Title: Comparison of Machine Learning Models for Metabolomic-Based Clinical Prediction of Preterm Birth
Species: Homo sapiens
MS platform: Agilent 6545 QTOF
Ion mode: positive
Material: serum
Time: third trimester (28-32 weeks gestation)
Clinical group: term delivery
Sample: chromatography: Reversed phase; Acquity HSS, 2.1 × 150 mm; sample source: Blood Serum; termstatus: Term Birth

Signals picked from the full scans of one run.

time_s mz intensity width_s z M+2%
290 219.060 5.9e2 4 - -
290 181.084 3.2e3 7 - -
290 613.339 2.9e3 3 1 -
290 318.164 2.0e3 4 2 -
290 698.404 8.6e2 12 - -
290 123.080 2.4e3 4 - -
290 594.343 1.6e3 16 - -
290 538.808 1.5e3 15 - -
290 895.516 1.1e3 12 - -
290 942.046 1.0e3 10 1 -
290 197.116 9.0e2 5 - -
290 455.261 7.4e2 3 - -
290 949.547 7.4e2 15 - -
290 837.984 6.6e2 19 - -
290 896.017 5.9e2 13 - -
291 421.239 3.3e3 5 - -
291 483.274 1.3e3 11 - -
291 224.125 9.5e2 4 - -
291 233.114 8.8e2 6 - -
291 151.075 7.9e2 3 - -
291 527.817 6.4e2 16 - -
291 186.112 5.9e2 4 - -
291 297.180 3.8e3 5 1 -
291 157.085 2.1e3 6 - -
291 847.507 1.5e3 19 - -
291 950.548 1.2e3 11 2 -
291 95.086 8.8e2 5 - -
291 215.125 7.8e2 5 - -
291 140.546 5.7e2 2 - -
291 957.573 2.5e3 17 1 -
291 273.130 1.8e3 3 - -
291 201.111 1.4e3 4 - -
291 97.065 1.2e3 10 - -
291 942.547 8.6e2 14 - -
291 902.020 6.4e2 13 2 -
291 699.408 6.0e2 12 - -
292 788.465 1.7e3 15 - -
292 461.292 1.0e3 13 - -
292 900.529 7.7e2 21 - -
292 194.115 2.9e3 7 - -
292 207.098 2.9e3 3 1 -
292 247.054 2.7e3 5 - -
292 141.536 1.0e3 5 - -
292 483.775 7.0e2 14 2 -
292 950.046 6.3e2 14 - -
292 98.975 6.3e2 3 - -
292 753.937 6.6e2 13 2 -
292 200.059 6.4e2 3 - -
293 271.060 3.6e3 3 1 -
293 846.506 3.5e3 18 - -
293 472.282 7.5e2 14 - -
293 352.164 2.8e3 3 1 -
293 98.044 1.0e3 3 - -
293 956.556 6.0e2 20 - -
293 121.027 1.2e3 3 - -
293 372.224 1.2e3 3 - -
293 143.070 1.1e3 3 - -
293 594.843 1.0e3 16 2 -
293 363.153 1.0e3 4 - -
293 809.472 9.4e2 12 1 -
293 196.060 7.7e2 3 - -
294 317.155 1.2e3 10 - -
294 315.136 1.0e3 4 - -
294 998.081 7.5e2 12 1 -
294 182.087 6.7e2 9 - -
294 543.313 5.8e2 14 - -
294 153.055 2.4e3 4 - -
294 703.412 9.1e2 12 1 -
294 140.107 7.3e2 3 - -
294 265.140 8.8e2 5 - -
295 483.287 1.1e3 2 - -
295 539.311 1.0e3 14 - -
295 516.826 8.5e2 13 2 -
295 997.078 7.4e2 12 2 -
295 948.550 5.9e2 16 2 -
295 167.106 1.2e3 5 - -
295 899.533 1.1e3 16 - -
295 706.414 7.1e2 17 - -
295 865.004 6.0e2 11 1 -
295 627.893 6.0e2 14 - -
295 809.972 6.7e2 10 - -
295 297.093 6.3e2 3 - -
296 649.876 1.5e3 15 2 -
296 217.154 1.3e3 3 - -
296 243.119 1.8e3 9 - -
296 865.506 7.0e2 12 2 -
296 583.350 6.7e2 16 2 -
296 486.189 6.2e2 3 - -
296 340.177 2.4e3 3 2 -
296 657.368 1.7e3 3 1 -
296 199.094 1.2e3 4 - -
296 383.195 7.4e2 4 - -
296 199.130 5.9e2 4 - -
297 572.861 5.8e2 14 - -
297 255.120 3.7e3 5 1 -
297 178.086 1.6e3 3 - -
297 435.218 8.7e2 6 - -
297 920.539 7.2e2 12 2 -
297 275.124 6.4e2 8 - -
297 159.092 8.2e2 3 - -
